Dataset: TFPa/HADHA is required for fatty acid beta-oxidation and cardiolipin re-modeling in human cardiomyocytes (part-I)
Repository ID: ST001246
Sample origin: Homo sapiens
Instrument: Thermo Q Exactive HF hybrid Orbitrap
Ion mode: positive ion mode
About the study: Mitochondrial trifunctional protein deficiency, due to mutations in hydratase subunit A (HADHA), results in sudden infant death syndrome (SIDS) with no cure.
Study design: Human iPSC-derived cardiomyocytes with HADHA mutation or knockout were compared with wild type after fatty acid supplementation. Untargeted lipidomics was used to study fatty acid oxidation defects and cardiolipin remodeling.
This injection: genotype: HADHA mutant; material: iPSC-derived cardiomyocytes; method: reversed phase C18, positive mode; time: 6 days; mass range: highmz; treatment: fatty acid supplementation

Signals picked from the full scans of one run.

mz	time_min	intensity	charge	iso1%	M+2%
1337.7318	4.22	3.1e6	1	88	42
1265.7363	4.27	5.1e5	1	71	29
1740.0438	4.27	6.0e5	1	100	53
1762.0251	4.27	4.4e5	1	109	58
1792.0734	4.34	2.1e6	1	105	61
1770.0920	4.34	1.3e6	1	101	58
1814.0547	4.34	8.5e5	1	113	66
1836.0377	4.34	4.9e5	1	118	70
1249.7401	4.37	1.2e7	1	68	28
1227.7581	4.37	2.5e6	1	70	28
1560.1022	4.47	7.0e5	1	85	53
1582.0865	4.47	5.4e5	1	107	66
1203.7370	4.56	8.7e5	1	67	27
1572.0730	4.58	5.2e5	1	94	49
1522.0783	4.60	1.0e6	1	98	51
1500.0969	4.60	3.1e6	1	86	45
1485.1368	4.60	2.3e6	1	75	32
1478.1144	4.60	2.1e6	1	99	48
1475.0985	4.60	6.1e5	2	139	-
1535.1589	4.61	7.0e5	1	88	49
1484.1163	4.61	6.4e5	-	-	-
1441.0739	4.61	4.5e5	1	135	-
1406.1428	4.62	9.5e7	1	89	40
1459.1202	4.62	1.9e7	1	93	42
1433.1039	4.62	1.2e7	1	91	42
1428.6249	4.62	3.5e6	1	62	16
1456.0948	4.62	1.1e6	1	71	48
1406.3464	4.62	5.5e5	1	96	51
1406.9396	4.62	5.5e5	1	45	-
1428.1232	4.63	1.4e7	1	102	40
1417.1318	4.63	1.4e6	2	198	-
1487.0837	4.63	1.1e6	-	-	-
1447.1199	4.63	8.3e5	-	-	-
1779.4079	4.63	7.7e5	2	211	-
1454.6121	4.63	6.6e5	1	137	-
1433.6020	4.63	4.6e5	1	66	26
1481.1027	4.65	2.4e6	1	86	50
1455.0973	4.65	1.5e6	-	-	-
1448.1210	4.65	7.6e5	1	46	22
1406.3008	4.65	6.8e5	-	-	-
1453.1316	4.65	6.4e5	1	87	-
1586.0992	4.65	6.4e5	1	100	45
1564.1253	4.65	5.7e5	1	96	41
1457.6072	4.65	4.9e5	1	95	71
1509.1395	4.66	1.4e6	1	77	42
1467.0918	4.66	8.7e5	1	104	61
1489.0801	4.66	7.4e5	1	66	41
1507.1194	4.66	6.5e5	1	91	-
1531.1164	4.67	5.5e5	1	91	55
1409.1053	4.69	1.2e6	1	87	41
1538.1140	4.69	7.4e5	1	75	-
1562.1168	4.69	6.7e5	1	89	-
1431.0849	4.69	5.4e5	1	94	-
1484.0657	4.69	5.9e5	1	83	-
1534.0806	4.69	4.8e5	1	97	83
1512.0989	4.70	2.5e6	1	89	57
1434.0491	4.70	1.1e6	1	72	51
1462.0845	4.71	3.2e6	1	95	44
1488.0997	4.71	1.9e6	1	85	42
1470.0856	4.71	6.9e5	1	95	53
1412.0695	4.71	1.0e7	1	88	41
1593.0960	4.71	1.2e6	1	97	46
1615.0710	4.71	6.9e5	1	86	48
1637.0599	4.71	5.5e5	1	95	54
1543.0796	4.71	4.8e5	1	80	42
1435.1264	4.72	7.2e5	1	88	37
1746.0891	4.74	9.3e5	1	90	51
1673.0871	4.75	2.9e6	1	122	76
1696.0729	4.75	8.8e5	1	86	50
1723.1020	4.76	1.7e6	1	152	-
1699.0997	4.76	5.5e5	1	108	71
1438.0845	4.77	1.2e6	1	86	42
1569.0929	4.77	5.3e5	1	65	30
1641.0879	4.79	1.1e6	1	101	57
1498.1215	4.79	7.5e5	1	89	45
1468.1126	4.79	5.1e5	1	23	-
1727.1206	4.79	4.9e5	1	38	12
1774.1205	4.80	2.0e7	1	105	60
1619.1085	4.80	6.2e6	1	95	50
1796.1004	4.80	3.1e6	1	102	60
1791.1455	4.80	2.9e6	1	108	57
1750.1197	4.80	2.7e6	1	102	52
1649.0819	4.82	1.5e6	1	91	84
1669.1244	4.83	2.1e7	1	101	55
1645.1253	4.83	2.3e6	-	-	-
1691.1039	4.83	1.8e6	1	92	55
1800.1312	4.83	9.0e5	1	100	51
1564.1313	4.84	1.5e8	1	98	-
1487.1535	4.84	2.4e6	1	97	38
1609.0642	4.84	9.6e5	1	108	84
1574.1506	4.84	9.2e5	1	114	53
1563.8898	4.84	8.9e5	1	95	54
1544.0796	4.84	8.0e5	-	-	-
1564.3674	4.85	9.1e5	1	102	-
1695.1388	4.86	1.4e6	1	98	60
1575.6203	4.86	6.2e5	1	95	-
1514.1148	4.86	6.7e7	1	91	-
1504.0728	4.86	7.0e6	1	96	-
1586.1108	4.86	2.8e6	1	98	-
1536.0974	4.86	1.6e6	1	102	-
1496.0713	4.86	6.6e5	1	78	42
1437.1320	4.86	6.1e5	1	70	-
1514.3380	4.86	5.5e5	1	101	-
1550.6138	4.86	5.3e5	1	79	-
1636.0841	4.86	5.0e5	-	-	-
1526.0417	4.86	4.8e5	1	131	-
1590.1457	4.87	3.6e7	1	98	52
1454.0564	4.87	2.1e6	1	104	45
1553.0685	4.87	9.3e5	1	74	46
1515.2903	4.87	8.1e5	-	-	-
1486.0784	4.87	4.4e5	1	68	-
1464.0988	4.88	1.5e7	1	90	40
1530.0871	4.88	4.0e6	1	142	93
1562.1130	4.88	1.6e6	1	99	-
1595.0946	4.88	1.4e6	-	-	-
1612.1250	4.88	1.1e6	1	96	52
1545.0829	4.88	1.0e6	-	-	-
1540.1303	4.89	5.8e7	1	97	47
1481.0764	4.89	4.8e6	1	65	27
1480.0716	4.89	3.2e6	-	-	-
1572.1033	4.89	1.6e6	-	-	-
1522.0889	4.89	1.1e6	1	63	-
1503.0526	4.89	8.0e5	-	-	-
1471.0342	4.89	6.7e5	1	66	-
1521.0862	4.89	6.6e5	-	-	-
1540.3549	4.89	5.2e5	-	-	-
1601.0781	4.89	4.9e5	1	66	-
1490.1150	4.90	3.3e7	1	92	44
1616.1613	4.90	2.5e7	1	102	54
1622.1241	4.90	1.3e6	-	-	-
1579.0847	4.90	9.1e5	1	89	53
1512.0931	4.90	7.6e5	1	83	-
1561.0577	4.90	7.6e5	-	-	-
1638.1499	4.90	4.4e5	1	115	65
1556.1031	4.91	3.3e6	1	139	101
1571.0963	4.91	2.7e6	-	-	-
1646.1306	4.91	2.2e6	1	103	59
1588.1305	4.91	2.2e6	1	106	-
1529.0686	4.91	1.2e6	-	-	-
1676.1066	4.91	5.6e5	1	67	44
1516.1313	4.92	2.2e8	1	92	47
1566.1459	4.92	1.1e8	1	99	52
1506.0894	4.92	1.2e7	1	131	85
1596.1166	4.92	6.2e6	1	103	69
1548.1056	4.92	3.6e6	1	73	40
1475.1508	4.92	2.3e6	1	98	50
1546.0941	4.92	1.6e6	-	-	-
1515.9013	4.92	1.3e6	1	101	57
1642.1767	4.92	1.2e6	1	115	58
1516.9502	4.92	1.0e6	1	43	-
1497.0466	4.92	7.7e5	-	-	-
1567.3861	4.92	7.0e5	1	54	-
1552.6324	4.92	6.5e5	2	139	-
1525.1680	4.92	6.4e5	1	94	-
1586.0703	4.92	6.2e5	1	146	-
1516.3571	4.93	1.4e6	1	92	46
1449.0720	4.93	5.2e5	-	-	-
1517.4283	4.93	4.8e5	-	-	-
1563.6213	4.94	4.8e5	1	93	-
1538.1125	4.95	5.6e6	1	110	-
1255.7878	4.95	3.7e6	1	71	29
1538.6186	4.95	8.5e5	1	82	53
1527.6138	4.95	7.1e5	2	121	-
1277.7692	4.97	1.4e6	1	73	27
1542.1460	4.97	4.1e7	1	95	50
1498.0839	4.97	3.7e6	1	89	-
1564.1290	4.97	2.8e6	1	103	-
1533.1066	4.97	1.4e6	1	60	29
1521.0652	4.97	6.5e5	-	-	-
1619.1863	4.99	2.5e6	1	52	15
1623.1399	4.99	9.7e5	1	55	19
1554.1349	4.99	7.7e5	1	68	-
1529.0411	4.99	7.6e5	-	-	-
1578.0508	4.99	4.9e5	1	120	-
1579.6418	4.99	4.8e5	2	106	-
1568.1625	5.00	6.6e7	1	96	50
1524.1050	5.00	1.2e7	1	95	48
1590.1438	5.00	4.2e6	1	100	-
1546.0735	5.00	2.3e6	1	113	-
1504.1319	5.00	2.0e6	1	89	-
1480.0342	5.00	1.9e6	1	95	-
1472.0658	5.00	7.5e5	1	99	99
1568.6095	5.00	5.8e5	1	75	49
1568.3921	5.00	5.3e5	1	96	50
1590.6478	5.00	4.5e5	1	79	-
1595.0752	5.02	4.9e5	-	-	-
1673.1602	5.02	4.8e5	1	96	56
1573.0996	5.03	2.4e6	-	-	-
1506.0478	5.03	1.5e6	1	105	56
1478.1198	5.03	5.4e5	-	-	-
1604.0855	5.03	5.2e5	-	-	-
1528.0322	5.03	5.2e5	-	-	-
1677.0944	5.04	4.7e5	1	97	70
1532.0712	5.06	1.6e7	1	98	51
1574.1129	5.06	2.8e6	1	82	-
1554.0484	5.06	2.6e6	1	104	58
1655.1108	5.06	2.1e6	1	93	53
1605.0903	5.06	5.6e5	-	-	-
1512.1046	5.06	9.7e5	-	-	-
1601.1560	5.06	6.2e5	-	-	-
1482.0515	5.08	1.9e6	1	98	52
1560.0929	5.08	1.0e6	-	-	-
1550.1359	5.09	2.6e7	1	96	47
1568.1623	5.09	2.0e7	1	99	51
1530.1530	5.09	3.0e6	1	100	-
1514.0563	5.09	2.5e6	1	102	-
1572.0896	5.09	2.3e6	-	-	-
1500.1020	5.09	1.9e6	1	81	40
1513.1368	5.09	1.6e6	-	-	-
1591.1475	5.09	7.2e5	-	-	-
1532.1067	5.11	4.2e6	1	99	59
1580.0764	5.11	1.6e6	1	105	64
1508.0835	5.11	1.0e6	1	77	30
1590.1484	5.11	6.3e5	-	-	-
1522.0775	5.11	5.3e5	1	76	-
1539.1463	5.11	5.2e5	-	-	-
1576.1671	5.12	8.1e6	1	102	-
1598.1333	5.12	1.8e6	1	88	60
1562.0703	5.12	1.1e6	1	100	57
1606.1112	5.12	1.0e6	-	-	-
1209.7823	5.12	9.0e5	1	62	30
1540.0946	5.12	9.0e5	-	-	-
1652.1073	5.12	4.8e5	1	110	65
1584.1712	5.13	2.0e6	1	96	54
1559.1300	5.13	1.8e6	-	-	-
1628.1062	5.13	1.3e6	1	99	62
1235.7983	5.13	6.3e5	1	63	27
1490.0550	5.13	4.9e5	1	90	40
1557.0861	5.14	1.3e6	-	-	-
1588.0831	5.14	7.1e5	-	-	-
1594.1792	5.16	3.6e6	1	101	50
1602.1841	5.16	3.4e6	1	104	-
1516.0699	5.16	8.4e5	1	88	52
1485.0669	5.16	7.2e5	1	50	15
1566.1255	5.16	7.1e5	-	-	-
1589.0888	5.16	6.6e5	-	-	-
1605.1889	5.16	6.6e5	-	-	-
1624.1558	5.16	6.0e5	1	89	46
1549.0988	5.16	5.7e5	-	-	-
1587.1713	5.16	5.1e5	-	-	-
1561.1779	5.17	2.4e6	-	-	-
1553.1699	5.19	4.0e6	1	52	-
1536.1741	5.20	4.5e6	1	93	49
1510.1570	5.20	2.0e6	1	99	57
1528.1608	5.20	8.0e5	1	50	-
1631.1086	5.20	6.3e5	1	99	56
1486.1561	5.20	4.7e5	1	79	-
1562.1867	5.20	3.0e6	1	90	44
1703.1304	5.20	1.1e6	1	101	59
1655.1093	5.20	9.4e5	1	107	-
1587.1939	5.20	8.2e5	-	-	-
1657.1371	5.20	7.1e5	1	80	-
1628.1986	5.20	6.8e5	1	107	-
1800.1329	5.22	1.1e6	1	109	65
1778.1520	5.23	3.8e6	1	104	59
1473.1694	5.23	7.9e5	1	91	-
1683.1762	5.23	6.5e5	1	92	42
1795.1791	5.23	6.3e5	1	101	59
1462.2033	5.24	1.5e7	1	94	46
1525.2031	5.24	1.0e7	1	92	47
1499.1899	5.24	3.4e6	1	98	47
1588.2020	5.24	2.5e6	1	98	51
1544.2183	5.24	1.2e6	-	-	-
1642.1591	5.24	1.1e6	1	90	-
1523.1874	5.24	8.2e5	1	93	-
1489.1664	5.24	7.8e5	1	86	47
1674.1613	5.24	7.5e5	1	62	-
1504.1848	5.24	7.3e5	-	-	-
1497.1314	5.24	7.2e5	1	84	-
1449.1668	5.24	6.9e5	1	81	39
1699.1725	5.24	5.4e5	1	108	60
1484.1853	5.24	4.9e5	1	74	-
1567.1995	5.24	4.6e5	-	-	-
1635.0788	5.25	7.5e5	1	86	51
1455.1256	5.26	3.2e7	1	94	46
1515.1829	5.26	2.6e7	1	93	48
1568.1614	5.26	1.7e7	1	99	-
1594.1770	5.26	1.3e7	1	104	54
1613.0988	5.26	1.2e7	1	96	54
1541.1979	5.26	9.9e6	1	97	50
1578.1820	5.26	7.3e6	1	99	53
1620.1863	5.26	3.7e6	1	96	48
1604.1978	5.26	3.4e6	1	100	52
1478.1074	5.26	1.6e6	-	-	-
1470.0270	5.26	1.6e6	1	86	44
1492.1096	5.26	1.5e6	1	109	66
1466.0589	5.26	1.5e6	1	84	-
1555.1851	5.26	1.3e6	1	55	-
1475.1831	5.26	1.2e6	1	89	41
1538.0656	5.26	1.1e6	1	91	-
1639.1140	5.26	1.1e6	1	111	59
1673.1540	5.26	9.6e5	-	-	-
1530.0787	5.26	9.0e5	1	101	71
1490.0604	5.26	6.7e5	1	96	-
1565.1970	5.26	6.2e5	1	89	-
1645.1954	5.26	5.6e5	1	65	-
1448.0478	5.27	5.3e7	1	92	44
1508.1046	5.27	3.0e7	1	96	50
1534.1196	5.27	1.3e7	1	98	-
1528.1659	5.27	3.1e6	1	99	-
1558.1092	5.27	8.0e5	1	74	-
1502.1577	5.27	7.6e5	1	126	-
1618.1808	5.27	5.3e5	1	102	-
1481.1510	5.28	2.5e6	1	94	51
1465.1672	5.29	7.8e6	1	98	46
1458.0890	5.30	2.9e7	1	93	44
1518.1458	5.30	2.6e7	1	96	-
1480.0632	5.30	1.0e6	1	35	-
1496.0390	5.30	4.5e5	-	-	-
1474.0621	5.30	2.2e7	1	96	47
1478.1559	5.30	1.9e6	1	109	46
1492.0833	5.30	6.6e5	1	117	-
1589.0909	5.30	5.8e5	-	-	-
1549.1153	5.30	5.0e5	-	-	-
1564.0887	5.31	2.8e6	1	95	46
1574.1271	5.31	1.6e6	-	-	-
1468.3462	5.31	9.8e5	-	-	-
1468.1316	5.32	1.4e8	1	90	42
1506.0783	5.32	2.5e6	1	103	-
1522.0600	5.32	5.9e5	1	150	93
1484.1045	5.33	9.4e7	1	91	45
1500.0777	5.33	5.0e7	1	98	49
1544.1614	5.33	2.3e7	1	99	48
1560.1353	5.33	7.9e6	1	99	52
1590.1080	5.33	5.3e6	1	91	54
1615.1128	5.33	2.5e6	1	115	59
1504.1669	5.33	1.6e6	1	108	-
1599.1346	5.33	1.0e6	-	-	-
1484.3224	5.33	6.6e5	-	-	-
1542.0972	5.33	4.6e5	-	-	-
1526.0882	5.34	3.7e6	1	85	-
1586.1518	5.34	1.8e6	1	104	48
1434.0858	5.34	5.3e5	1	110	-
1494.1466	5.35	1.1e8	1	92	44
1494.3646	5.35	8.2e5	-	-	-
1517.1155	5.35	6.1e5	-	-	-
1597.1960	5.35	3.3e6	1	47	-
1573.1878	5.35	3.2e6	-	-	-
1532.0904	5.35	1.6e6	1	127	-
1491.1893	5.35	9.8e5	1	77	-
1510.3426	5.35	7.4e5	-	-	-
1510.1207	5.36	9.0e7	1	93	49
1529.1583	5.36	3.0e6	1	85	51
1625.1545	5.36	1.8e6	1	100	59
1536.1322	5.37	9.9e6	-	-	-
1460.1044	5.37	5.0e6	1	91	46
1542.1434	5.37	4.5e6	1	92	-
1575.1366	5.37	1.6e6	-	-	-
1895.4256	5.37	7.6e5	2	137	-
1919.4216	5.37	7.1e5	1	87	-
1517.1986	5.37	7.0e5	-	-	-
1922.9184	5.37	4.6e5	2	137	-
1532.6505	5.38	1.2e6	-	-	-
1910.4075	5.38	6.0e5	2	181	-
1547.6266	5.38	5.9e5	-	-	-
1520.3945	5.39	5.2e6	1	84	44
1520.4597	5.39	1.8e6	-	-	-
1899.9462	5.39	8.1e5	2	183	-
1919.9284	5.39	8.0e5	1	59	-
1505.1413	5.39	7.9e5	1	93	-
1520.7353	5.39	7.4e5	-	-	-
1539.6320	5.39	5.0e5	-	-	-
1520.1638	5.40	8.8e8	1	93	47
1519.9321	5.40	5.1e6	1	100	52
1520.8022	5.40	1.1e6	-	-	-
1595.2072	5.40	1.0e6	-	-	-
1536.5935	5.40	1.0e6	1	100	-
1520.5277	5.40	9.5e5	-	-	-
1914.9394	5.40	8.0e5	2	144	-
1596.2890	5.40	6.1e5	-	-	-
1491.1029	5.40	4.6e5	1	55	-
1929.9216	5.41	1.2e6	2	185	-
1435.0650	5.41	5.0e5	1	98	-
1550.1321	5.41	4.5e7	1	90	52
1477.1013	5.41	7.7e5	-	-	-
1925.9153	5.41	5.7e5	-	-	-
1570.1767	5.42	6.5e7	1	97	-
1580.1051	5.42	7.2e6	1	113	60
1600.1464	5.42	4.4e6	1	108	-
1502.1132	5.42	3.4e6	1	82	49
1555.1826	5.42	2.4e6	-	-	-
1558.1885	5.42	1.0e6	1	146	-
1942.9259	5.42	5.1e5	2	211	-
1955.4354	5.42	4.9e5	2	152	-
1631.1262	5.42	4.4e5	-	-	-
1546.1776	5.45	1.8e8	1	97	49
1576.1468	5.45	1.3e7	1	107	-
1599.2053	5.45	1.3e7	-	-	-
1620.1924	5.45	9.9e6	1	113	-
1538.1442	5.45	9.6e6	1	45	-
1541.0961	5.45	5.3e6	-	-	-
1561.1353	5.45	3.7e6	1	90	-
1547.2858	5.45	2.4e6	-	-	-
1556.1832	5.45	1.8e6	1	38	-
1568.1642	5.45	1.6e6	1	93	-
1546.4046	5.45	1.5e6	1	104	-
1532.0814	5.45	1.2e6	1	145	-
1516.0918	5.45	1.2e6	1	83	-
1606.1179	5.45	6.4e5	-	-	-
1592.1516	5.45	5.7e5	1	91	-
